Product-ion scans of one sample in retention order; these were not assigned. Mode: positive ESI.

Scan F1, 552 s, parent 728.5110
peakList = [
    (81.0358,206),
    (87.0490,363),
    (89.0648,179),
    (99.0841,366),
    (108.0892,488),
    (115.0794,485),
    (117.0946,1000),
    (133.0903,350),
    (157.1259,583),
    (166.1296,174),
    (175.1360,717),
    (177.1199,160),
    (186.1274,263),
    (233.1777,438),
    (313.1999,242),
    (331.2087,245),
    (389.2532,529),
    (390.2562,186),
    (447.2944,533),
    (448.2985,160),
    (505.3347,673),
    (506.3373,210),
    (563.3767,507),
    (621.4156,334),
    (668.4556,171),
    (673.4424,164),
    (673.7737,210),
    (679.4613,477),
    (680.4649,161),
    (681.4404,152),
    (725.4580,227),
    (726.7917,243)
]

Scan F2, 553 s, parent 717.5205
peakList = [
    (81.0362,131),
    (99.0844,261),
    (108.0896,158),
    (115.0790,349),
    (117.0950,944),
    (133.0894,152),
    (157.1248,414),
    (175.1364,787),
    (177.1171,156),
    (186.1279,278),
    (233.1758,394),
    (291.2174,121),
    (313.2023,275),
    (331.2114,412),
    (371.2435,183),
    (389.2523,889),
    (390.2554,191),
    (445.2776,130),
    (447.2935,1000),
    (448.3016,298),
    (503.3216,216),
    (505.3350,898),
    (506.3417,271),
    (561.3631,129),
    (563.3766,687),
    (564.3832,240),
    (621.4175,701),
    (622.4209,144),
    (664.1064,334),
    (664.4395,364),
    (664.7702,166),
    (679.4592,491),
    (680.4630,219),
    (713.8063,375),
    (714.1413,303),
    (714.4718,249)
]

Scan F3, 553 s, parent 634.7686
peakList = [
    (87.0491,421),
    (89.0630,211),
    (99.0836,250),
    (108.0906,215),
    (115.0790,517),
    (117.0946,652),
    (133.0904,383),
    (144.0799,172),
    (157.1251,283),
    (175.1366,609),
    (177.1146,195),
    (233.1760,248),
    (349.1817,219),
    (389.2504,295),
    (393.2072,312),
    (429.2839,162),
    (447.2927,348),
    (451.2521,190),
    (477.3041,157),
    (505.3351,333),
    (563.3734,195),
    (567.3335,250),
    (621.4164,162),
    (625.3757,300),
    (631.9064,648),
    (632.0646,197),
    (632.1600,1000),
    (632.4094,875),
    (632.6594,469),
    (633.1538,460)
]

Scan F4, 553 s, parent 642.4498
peakList = [
    (87.0489,188),
    (99.0845,165),
    (115.0800,224),
    (117.0953,477),
    (133.0886,156),
    (144.0801,91),
    (157.1260,218),
    (166.0944,95),
    (175.1366,256),
    (177.1161,156),
    (233.1785,123),
    (331.2104,166),
    (349.1849,104),
    (371.2397,97),
    (389.2513,325),
    (393.2113,211),
    (411.2487,110),
    (429.2867,103),
    (440.2698,179),
    (440.7719,110),
    (447.2922,258),
    (451.2514,101),
    (469.2927,130),
    (498.3117,114),
    (505.3396,197),
    (509.3006,135),
    (527.3324,124),
    (563.3766,225),
    (620.4153,127),
    (621.4168,191),
    (625.3773,108),
    (639.4132,1000),
    (639.7486,770),
    (640.0856,513),
    (640.4193,296),
    (640.7485,194)
]

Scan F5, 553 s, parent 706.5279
peakList = [
    (87.0489,322),
    (89.0649,151),
    (99.0841,375),
    (108.0898,490),
    (115.0792,320),
    (117.0951,797),
    (118.0999,99),
    (133.0888,374),
    (137.1098,240),
    (144.0809,102),
    (157.1260,359),
    (166.1298,140),
    (175.1366,487),
    (177.1148,236),
    (184.0775,87),
    (188.1042,90),
    (233.1777,212),
    (349.1830,82),
    (363.1998,117),
    (367.2706,83),
    (403.2455,134),
    (425.2609,82),
    (447.2864,101),
    (454.2822,98),
    (461.2957,95),
    (505.3164,85),
    (649.4301,502),
    (649.7656,430),
    (650.1030,287),
    (650.4315,141),
    (664.4417,94),
    (702.7933,311),
    (703.1232,988),
    (703.4540,1000),
    (703.7903,348),
    (704.1238,111)
]

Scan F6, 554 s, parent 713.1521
peakList = [
    (87.0474,407),
    (89.0649,239),
    (99.0840,570),
    (108.0898,294),
    (115.0789,556),
    (117.0951,989),
    (133.0914,660),
    (157.1245,543),
    (175.1355,1000),
    (177.1157,461),
    (233.1788,610),
    (313.2038,182),
    (331.2063,285),
    (371.2414,251),
    (389.2512,666),
    (393.2107,185),
    (435.2559,192),
    (447.2924,985),
    (505.3349,791),
    (563.3782,455),
    (621.4183,478),
    (653.4401,241),
    (653.7747,192),
    (654.1141,187),
    (658.7602,182),
    (659.0962,179),
    (664.1107,196),
    (679.4625,428),
    (710.4536,227),
    (711.4467,259)
]

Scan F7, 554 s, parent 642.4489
peakList = [
    (87.0478,269),
    (89.0643,188),
    (99.0855,218),
    (108.0901,152),
    (115.0788,327),
    (117.0958,652),
    (133.0899,389),
    (157.1087,165),
    (157.1258,274),
    (175.1362,470),
    (233.1759,252),
    (313.2021,238),
    (331.2118,234),
    (371.2407,167),
    (382.2295,211),
    (389.2508,644),
    (390.2541,167),
    (393.2107,377),
    (411.2521,205),
    (440.2709,209),
    (447.2947,462),
    (451.2516,152),
    (469.2923,230),
    (498.3138,220),
    (505.3349,461),
    (527.3331,199),
    (563.3784,337),
    (567.3345,170),
    (620.0781,166),
    (620.4166,224),
    (621.4169,254),
    (625.3755,248),
    (639.4125,1000),
    (639.7493,933),
    (640.0817,766),
    (640.4107,317)
]

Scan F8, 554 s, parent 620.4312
peakList = [
    (87.0480,426),
    (99.0856,432),
    (108.0901,399),
    (115.0781,329),
    (117.0948,937),
    (133.0893,506),
    (157.1263,347),
    (175.1370,581),
    (177.1151,457),
    (233.1773,354),
    (313.2007,270),
    (349.1894,282),
    (389.2536,511),
    (407.2273,399),
    (419.2632,279),
    (447.2906,581),
    (449.2755,267),
    (465.2638,300),
    (477.9886,263),
    (505.3316,376),
    (523.3087,379),
    (540.0071,1000),
    (558.0223,434),
    (563.3795,313),
    (581.3553,251),
    (617.3904,341),
    (617.7251,278)
]

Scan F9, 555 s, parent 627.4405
peakList = [
    (87.0481,159),
    (89.0667,122),
    (99.0847,147),
    (115.0791,169),
    (117.0947,538),
    (133.0893,176),
    (144.0800,103),
    (157.1273,149),
    (175.1360,304),
    (177.1164,116),
    (186.1305,111),
    (233.1783,196),
    (313.2016,164),
    (349.1892,235),
    (355.0694,138),
    (360.2140,86),
    (371.2439,101),
    (389.2443,298),
    (407.2267,103),
    (418.2564,106),
    (418.7597,94),
    (419.2635,94),
    (447.2892,383),
    (465.2705,109),
    (476.2978,141),
    (505.3319,366),
    (505.8214,104),
    (523.3124,109),
    (534.3402,86),
    (563.3647,181),
    (581.3504,115),
    (621.4136,134),
    (624.7352,864),
    (625.0717,1000),
    (625.4083,589),
    (625.7413,231)
]

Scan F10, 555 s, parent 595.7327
peakList = [
    (59.0567,328),
    (87.0485,898),
    (89.0657,300),
    (99.0836,675),
    (108.0895,452),
    (115.0799,628),
    (117.0953,954),
    (133.0906,1000),
    (157.1235,786),
    (175.1339,836),
    (191.1343,269),
    (313.2047,325),
    (319.1813,319),
    (347.2169,272),
    (377.2185,297),
    (388.2169,303),
    (389.2531,517),
    (405.2467,316),
    (419.2693,368),
    (445.2734,341),
    (446.2879,325),
    (447.2918,916),
    (463.2885,285),
    (475.2991,371),
    (505.3385,604),
    (563.3889,344),
    (564.3825,266),
    (576.0583,461),
    (576.3821,362),
    (576.7191,337),
    (593.3848,269)
]

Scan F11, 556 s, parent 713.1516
peakList = [
    (87.0499,294),
    (89.0634,339),
    (99.0848,316),
    (108.0900,390),
    (115.0801,530),
    (117.0961,1000),
    (133.0898,605),
    (157.1233,492),
    (175.1366,661),
    (177.1163,413),
    (233.1761,413),
    (313.1993,249),
    (349.1862,229),
    (389.2505,400),
    (393.2093,256),
    (445.2777,285),
    (447.2906,604),
    (463.2870,326),
    (491.3096,250),
    (503.3171,242),
    (505.3354,532),
    (563.3749,483),
    (621.4247,528),
    (653.4332,310),
    (653.7799,320),
    (654.1127,255),
    (658.7641,336),
    (659.0969,466),
    (659.4320,415),
    (679.4614,363),
    (681.4349,227),
    (698.1293,307),
    (698.4645,243),
    (709.4662,249),
    (710.4585,390),
    (711.4579,311)
]

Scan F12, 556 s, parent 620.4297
peakList = [
    (87.0483,583),
    (99.0851,365),
    (108.0903,253),
    (115.0801,443),
    (117.0954,1000),
    (133.0873,367),
    (157.1265,269),
    (175.1368,740),
    (177.1165,271),
    (186.1264,262),
    (233.1782,252),
    (313.1978,268),
    (349.1839,471),
    (389.2516,372),
    (407.2250,338),
    (425.2649,337),
    (447.2957,708),
    (448.2986,249),
    (465.2688,379),
    (477.9893,316),
    (479.2809,359),
    (505.3368,479),
    (512.3285,310),
    (523.3137,411),
    (540.0057,725),
    (563.3797,388),
    (581.3499,656)
]

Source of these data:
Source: Mus musculus
Instrument: impact
Extract: 50% methanol
Method: LC-MS C18 positive ESI, maXis Impact
Latitude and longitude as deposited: 32.84 N, 117.26 W
Time: day 49 post-infection
Treatment: uninfected control
Infection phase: post
Material: feces
Health: healthy
